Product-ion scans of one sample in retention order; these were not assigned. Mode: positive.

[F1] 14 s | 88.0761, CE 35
51.0746 1
51.9334 1
62.8844 1
70.0657 21
88.0762 100

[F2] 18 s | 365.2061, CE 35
103.0393 7
193.1335 100
235.0089 4
239.1397 5

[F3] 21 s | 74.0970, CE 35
51.6589 2
53.8121 2
65.9126 2
74.0970 100

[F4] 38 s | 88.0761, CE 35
50.0743 1
54.0401 2
70.0657 27
88.0762 100

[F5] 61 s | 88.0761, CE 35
70.0658 24
88.0762 100

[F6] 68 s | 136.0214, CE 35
91.0547 5
136.0216 100

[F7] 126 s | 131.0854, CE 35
63.0370 6
86.0603 9
86.0970 100
91.0546 9

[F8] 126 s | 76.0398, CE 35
52.3183 94
57.8001 100

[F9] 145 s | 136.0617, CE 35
92.0498 2
136.0618 100

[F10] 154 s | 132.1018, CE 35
65.7816 22
67.7449 25
86.0970 100

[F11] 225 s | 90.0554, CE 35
72.0814 100
90.0551 9

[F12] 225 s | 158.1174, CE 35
158.0908 1
158.1176 100
158.1448 1

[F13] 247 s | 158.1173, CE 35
158.0908 1
158.1176 100
158.1448 1

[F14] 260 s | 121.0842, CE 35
59.0576 43
61.8961 42
67.0550 79
81.0704 100
95.0857 79

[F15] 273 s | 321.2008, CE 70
60.0815 6
85.0289 100

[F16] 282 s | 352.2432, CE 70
58.0659 7
59.0737 5
118.0864 100

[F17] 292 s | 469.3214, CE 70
58.0658 4
118.0865 100

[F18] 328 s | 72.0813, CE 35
56.0503 2
57.0581 22
72.0814 100

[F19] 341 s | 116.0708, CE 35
70.0658 100
116.0708 30

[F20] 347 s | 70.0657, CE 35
68.0502 2
70.0657 100

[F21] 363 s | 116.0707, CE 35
70.0658 100
116.0708 32

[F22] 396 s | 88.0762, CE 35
53.2954 3
70.0659 7
72.0815 100

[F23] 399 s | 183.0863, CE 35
86.0969 100
87.0424 9
95.9291 9
125.0004 12
136.9229 9

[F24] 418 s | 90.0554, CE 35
70.0658 5
72.0815 94
90.0554 100

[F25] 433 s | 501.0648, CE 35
126.0220 100

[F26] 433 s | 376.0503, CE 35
108.0117 3
126.0220 100

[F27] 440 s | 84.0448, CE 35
56.0502 7
82.0658 1
84.0449 100

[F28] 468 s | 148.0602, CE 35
84.0449 100
102.0553 35
130.0499 27
148.0603 8

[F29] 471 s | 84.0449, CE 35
56.0502 6
84.0449 100

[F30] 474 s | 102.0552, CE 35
56.0502 8
84.0449 100
85.0289 4
102.0553 5

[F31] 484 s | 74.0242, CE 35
52.9427 75
54.5995 85
55.9690 84
66.3595 100
66.4483 76
71.6118 92

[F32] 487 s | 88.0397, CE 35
63.4735 3
70.0657 6
72.0814 100

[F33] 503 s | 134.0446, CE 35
74.0242 100
76.0308 44
89.0431 60
90.0465 46
91.0449 32
91.0547 45
105.9486 33

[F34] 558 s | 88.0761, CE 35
70.0658 26
88.0762 100

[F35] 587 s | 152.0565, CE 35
53.6429 32
59.0736 62
81.0701 48
111.2161 42
111.6189 35
126.0915 100

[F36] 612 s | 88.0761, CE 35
54.7027 3
64.2399 4
67.1716 4
72.0814 100
83.9267 4

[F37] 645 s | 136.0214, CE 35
63.3683 66
67.4486 70
67.5139 64
67.6335 61
73.1116 90
75.2826 73
96.0450 100
101.3137 69

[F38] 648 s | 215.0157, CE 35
67.0550 11
69.9987 10
70.0658 10
84.0815 21
173.9693 10
185.9461 12
215.0163 100

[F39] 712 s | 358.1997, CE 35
212.0949 100

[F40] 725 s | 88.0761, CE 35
70.0658 23
73.0376 1
78.0443 1
78.8987 1
88.0762 100

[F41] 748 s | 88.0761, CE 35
70.0658 26
88.0762 100

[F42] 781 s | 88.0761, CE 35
70.0658 27
88.0762 100

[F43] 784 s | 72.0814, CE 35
72.0449 1
72.0814 100

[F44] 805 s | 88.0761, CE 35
70.0658 27
88.0762 100

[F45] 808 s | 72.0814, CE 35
72.0450 1
72.0814 100

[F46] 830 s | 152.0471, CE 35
56.4366 6
58.0658 21
59.0735 10
60.2336 6
83.6555 6
94.3200 7
152.0473 100

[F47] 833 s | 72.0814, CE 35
72.0451 1
72.0814 100

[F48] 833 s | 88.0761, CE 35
70.0658 24
75.9365 1
88.0762 100

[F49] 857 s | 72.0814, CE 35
72.0450 1
72.0814 100

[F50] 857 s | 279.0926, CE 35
149.0235 10
175.2273 5
219.0564 32
260.1493 4
279.0932 100

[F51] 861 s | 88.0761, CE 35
70.0658 22
88.0762 100

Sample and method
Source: Mus musculus
Acquired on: Thermo Q Exactive Orbitrap
Material: placenta
Method: HILIC, polarity switching, 13C-glucose tracing
Genotype: wild type
Sample: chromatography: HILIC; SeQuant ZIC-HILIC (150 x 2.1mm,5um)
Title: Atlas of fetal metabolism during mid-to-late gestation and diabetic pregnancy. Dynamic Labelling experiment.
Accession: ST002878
